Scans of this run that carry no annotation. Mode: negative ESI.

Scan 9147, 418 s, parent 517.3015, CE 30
59.0138 = 100
113.0613 = 44
145.0500 = 45
149.1266 = 35
226.1371 = 43

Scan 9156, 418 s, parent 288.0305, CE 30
59.0138 = 100
185.9630 = 7
203.9728 = 11
227.9725 = 14

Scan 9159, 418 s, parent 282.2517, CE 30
63.2961 = 7
66.0723 = 6
179.2989 = 6
190.5637 = 6
282.2522 = 100

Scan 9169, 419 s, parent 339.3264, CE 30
87.9152 = 19
166.0552 = 17
339.3290 = 100

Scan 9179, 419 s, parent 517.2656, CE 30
56.0027 = 51
59.0140 = 96
79.9700 = 59
87.0089 = 55
99.0451 = 61
113.0608 = 100
122.9071 = 50
179.8773 = 56
245.0469 = 62
278.2487 = 61

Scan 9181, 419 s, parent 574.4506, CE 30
85.0140 = 28
181.0876 = 37
418.3830 = 36
574.4507 = 100

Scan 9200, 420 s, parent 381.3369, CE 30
280.0950 = 12
303.1626 = 11
324.2156 = 11
381.3403 = 100

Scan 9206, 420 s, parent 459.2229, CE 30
59.0138 = 100
87.0086 = 30
184.2086 = 23
213.2006 = 20

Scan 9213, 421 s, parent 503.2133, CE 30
55.0825 = 11
59.0139 = 47
221.2827 = 12
269.3147 = 12
444.1178 = 14
503.2152 = 100

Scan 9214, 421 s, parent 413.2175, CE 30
59.0140 = 100
76.7736 = 32
105.2148 = 34
156.2806 = 35
195.6358 = 32
218.2776 = 34
341.1095 = 35
345.4786 = 41

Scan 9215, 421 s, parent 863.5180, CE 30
94.8810 = 6
168.0440 = 13
257.2284 = 16
258.2295 = 14
259.2348 = 9
270.2275 = 6
277.2170 = 79
278.2212 = 100
279.2247 = 50
280.2271 = 9
301.2171 = 68
302.2204 = 77
303.2242 = 39
304.2310 = 12
788.5199 = 17
789.5161 = 27

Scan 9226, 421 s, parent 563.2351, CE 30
69.2593 = 25
77.6344 = 25
102.5649 = 25
113.5552 = 27
115.2612 = 24
141.4464 = 24
202.6340 = 24
226.0112 = 28
341.8976 = 28
503.2133 = 100

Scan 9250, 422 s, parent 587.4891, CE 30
88.8809 = 93
93.3262 = 96
128.0715 = 88
259.5940 = 100

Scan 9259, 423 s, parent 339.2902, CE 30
60.6806 = 99
66.4686 = 88
83.6981 = 100
139.1938 = 87
234.2976 = 88

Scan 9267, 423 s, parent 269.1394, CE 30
72.9933 = 88
269.1396 = 100

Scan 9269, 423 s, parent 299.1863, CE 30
55.0826 = 31
59.0139 = 92
87.0089 = 70
113.0613 = 41
124.1325 = 33
171.9089 = 37
217.0016 = 53
238.7509 = 28
263.3128 = 37
281.2131 = 31
299.1883 = 100

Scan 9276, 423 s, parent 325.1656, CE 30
281.2137 = 100

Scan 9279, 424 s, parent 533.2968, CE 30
57.0347 = 67
59.0137 = 100
69.0775 = 53
99.0450 = 61
234.7706 = 53
235.8729 = 49

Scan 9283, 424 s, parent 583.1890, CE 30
184.1370 = 10
225.0082 = 22
263.8488 = 9
293.0705 = 100
361.1360 = 16
496.9735 = 9
532.5311 = 10

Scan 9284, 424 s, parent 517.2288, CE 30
59.0139 = 100
96.1149 = 33
97.0660 = 56
97.0800 = 29
314.2010 = 34

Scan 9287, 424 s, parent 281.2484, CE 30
54.9977 = 1
281.2485 = 100

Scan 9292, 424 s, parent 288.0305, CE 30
59.0138 = 100
185.9630 = 5
203.9726 = 10
227.9731 = 13

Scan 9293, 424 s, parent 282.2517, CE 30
150.8118 = 7
171.1673 = 6
225.9909 = 6
282.2521 = 100

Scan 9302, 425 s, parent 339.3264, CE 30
146.3067 = 12
210.2147 = 14
339.3289 = 100

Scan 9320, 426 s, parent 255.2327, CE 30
87.0084 = 1
255.2325 = 100

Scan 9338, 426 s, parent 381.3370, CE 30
53.8058 = 15
74.1007 = 13
116.9541 = 11
234.3442 = 12
381.3407 = 100

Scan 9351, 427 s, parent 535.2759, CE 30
57.5564 = 59
59.0138 = 100
61.6383 = 55
65.2777 = 55
68.2455 = 58
71.7643 = 60
91.3217 = 66
97.0665 = 67
123.5324 = 53
454.2171 = 59

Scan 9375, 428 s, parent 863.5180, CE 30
134.1057 = 22
163.8718 = 18
257.2257 = 25
262.7714 = 19
277.2169 = 51
278.2211 = 88
301.2185 = 79
302.2211 = 100
303.2237 = 57
789.5128 = 28

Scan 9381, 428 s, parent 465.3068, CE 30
59.0140 = 100
243.8532 = 30
383.3538 = 58
405.2804 = 32

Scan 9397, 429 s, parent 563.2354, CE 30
105.0383 = 4
503.2152 = 100
504.2139 = 10

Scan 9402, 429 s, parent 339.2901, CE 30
59.9868 = 10
121.0071 = 11
339.2861 = 100

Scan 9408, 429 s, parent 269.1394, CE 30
87.0093 = 100
269.1413 = 84

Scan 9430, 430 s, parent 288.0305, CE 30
59.0138 = 100
185.9631 = 6
203.9726 = 12
227.9733 = 15

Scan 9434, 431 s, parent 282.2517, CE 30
58.3268 = 7
64.9476 = 7
85.0488 = 8
282.2523 = 100

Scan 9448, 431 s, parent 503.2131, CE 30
55.9133 = 5
59.0138 = 11
87.0090 = 4
97.0649 = 3
123.9573 = 3
263.7664 = 4
311.3412 = 4
503.2144 = 100

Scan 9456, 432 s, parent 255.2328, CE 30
87.0086 = 1
255.2323 = 100

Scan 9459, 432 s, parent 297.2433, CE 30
297.1370 = 1
297.2093 = 2
297.2426 = 20
297.2809 = 100

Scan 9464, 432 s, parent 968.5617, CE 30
141.0168 = 100
303.2329 = 10

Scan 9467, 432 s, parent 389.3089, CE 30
59.0138 = 100
80.1096 = 6
87.0088 = 13
329.1559 = 7

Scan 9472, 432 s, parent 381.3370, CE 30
54.9316 = 11
128.9111 = 13
132.9002 = 11
265.9941 = 16
381.3412 = 100

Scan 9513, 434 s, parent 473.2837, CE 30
59.0137 = 32
87.0089 = 15
220.9717 = 6
269.8057 = 7
473.2837 = 100

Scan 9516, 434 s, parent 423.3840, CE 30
50.6493 = 4
55.3875 = 4
82.6702 = 4
88.1858 = 4
107.3106 = 3
108.5833 = 4
190.3035 = 4
215.9832 = 4
306.0276 = 3
423.3855 = 100

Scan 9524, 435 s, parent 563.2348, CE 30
503.2144 = 100
504.2159 = 7

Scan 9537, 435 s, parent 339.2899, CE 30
59.0138 = 12
105.0928 = 7
299.6801 = 7
339.2871 = 100

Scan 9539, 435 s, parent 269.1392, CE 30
72.9931 = 100

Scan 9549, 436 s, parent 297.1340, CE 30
150.0651 = 100

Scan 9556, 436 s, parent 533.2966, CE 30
59.0138 = 100
76.9945 = 92
87.0086 = 77
126.9781 = 87
140.8309 = 95
148.9695 = 88
159.8430 = 88

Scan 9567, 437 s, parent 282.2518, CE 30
55.2619 = 6
110.8543 = 7
122.1191 = 7
201.3525 = 6
282.2525 = 100

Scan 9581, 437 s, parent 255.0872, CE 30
255.1237 = 1
255.1620 = 1
255.1977 = 10
255.2325 = 100
255.2587 = 2

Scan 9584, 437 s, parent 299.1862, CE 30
59.0140 = 88
68.0015 = 60
87.0089 = 93
217.0024 = 51
299.1885 = 100

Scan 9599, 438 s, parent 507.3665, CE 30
59.0140 = 100
101.4515 = 41
134.6544 = 46
169.6746 = 43
425.3615 = 67

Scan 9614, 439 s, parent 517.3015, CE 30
59.0140 = 100
113.0606 = 53
197.8718 = 39
268.1863 = 40
500.7097 = 50

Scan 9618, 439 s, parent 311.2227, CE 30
311.1520 = 45
311.2233 = 79
311.2588 = 71
311.2982 = 100

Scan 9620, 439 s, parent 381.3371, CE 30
66.3752 = 11
108.0850 = 10
374.1084 = 12
381.3390 = 100

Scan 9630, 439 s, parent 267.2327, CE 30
87.0089 = 5
267.2323 = 100

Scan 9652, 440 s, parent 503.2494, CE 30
59.0139 = 100
218.1721 = 51
237.2797 = 46

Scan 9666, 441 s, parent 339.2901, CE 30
59.0138 = 9
103.9297 = 8
189.8727 = 8
339.2862 = 100

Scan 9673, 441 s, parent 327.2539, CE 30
59.0140 = 58
87.0089 = 34
113.0614 = 38
269.1777 = 27
327.2570 = 100

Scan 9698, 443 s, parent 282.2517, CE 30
50.7537 = 7
52.1781 = 8
56.8299 = 7
258.7877 = 6
271.5235 = 6
282.2519 = 100

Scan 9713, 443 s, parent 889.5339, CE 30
168.0442 = 19
257.2296 = 28
258.2307 = 25
295.2619 = 18
301.2163 = 70
302.2206 = 100
303.2292 = 75
304.2365 = 58
305.2409 = 38
814.5266 = 15
815.5386 = 31

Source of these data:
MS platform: Thermo Orbitrap ID-X Tribrid
Preparation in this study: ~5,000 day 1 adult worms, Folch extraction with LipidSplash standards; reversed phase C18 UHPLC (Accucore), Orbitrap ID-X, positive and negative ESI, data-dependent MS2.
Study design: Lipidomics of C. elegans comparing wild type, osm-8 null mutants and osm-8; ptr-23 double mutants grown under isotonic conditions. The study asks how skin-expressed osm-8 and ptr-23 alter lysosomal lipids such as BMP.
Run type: pooled QC
Method: negative mode lipidomics, C18
This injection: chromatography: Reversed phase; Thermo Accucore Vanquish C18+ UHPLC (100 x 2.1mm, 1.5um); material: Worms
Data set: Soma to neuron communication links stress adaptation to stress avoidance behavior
